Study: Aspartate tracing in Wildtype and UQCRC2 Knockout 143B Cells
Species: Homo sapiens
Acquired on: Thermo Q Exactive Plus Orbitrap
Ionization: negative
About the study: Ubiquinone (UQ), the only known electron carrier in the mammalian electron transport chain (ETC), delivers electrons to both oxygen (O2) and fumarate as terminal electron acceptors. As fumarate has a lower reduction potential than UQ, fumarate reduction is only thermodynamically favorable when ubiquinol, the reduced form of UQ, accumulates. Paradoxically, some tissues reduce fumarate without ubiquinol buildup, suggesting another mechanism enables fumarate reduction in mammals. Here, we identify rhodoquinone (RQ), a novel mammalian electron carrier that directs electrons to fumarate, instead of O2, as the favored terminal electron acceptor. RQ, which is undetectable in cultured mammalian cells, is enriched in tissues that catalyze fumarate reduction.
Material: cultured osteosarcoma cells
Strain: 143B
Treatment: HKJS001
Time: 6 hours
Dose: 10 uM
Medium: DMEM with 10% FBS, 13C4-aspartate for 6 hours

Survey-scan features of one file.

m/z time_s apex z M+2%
99.019 117 4.6e4 - -
95.024 117 4.1e4 - -
162.957 117 3.7e4 - -
137.034 117 3.4e4 - -
157.131 117 3.4e4 - -
84.989 117 3.4e4 - -
149.060 117 2.8e4 - -
105.033 117 2.7e4 - -
142.094 117 2.6e4 - -
568.334 117 2.5e4 1 -
874.673 118 6.4e4 - -
269.176 118 4.2e4 - -
358.187 118 3.3e4 - -
99.924 118 3.3e4 - -
830.590 118 3.2e4 - -
898.617 118 3.0e4 - -
128.070 118 2.8e4 - -
93.000 118 2.3e4 - -
283.279 119 3.2e4 - -
163.075 120 5.7e4 - -
164.115 120 5.2e4 - -
125.899 120 5.2e4 - -
225.149 120 4.8e4 - -
343.131 120 3.3e4 - -
235.133 120 3.0e4 - -
157.186 120 2.8e4 - -
307.112 120 3.6e4 - -
112.039 121 5.0e4 - -
136.039 121 4.4e4 - -
100.039 121 4.1e4 - -
875.681 121 3.6e4 - -
381.203 121 3.6e4 - -
255.101 121 3.1e4 - -
201.076 121 2.7e4 - -
144.110 123 2.0e5 - -
391.285 123 1.9e5 1 5
187.006 124 5.2e4 - -
170.089 124 2.4e4 - -
108.020 126 4.7e4 - -
125.899 126 4.6e4 - -
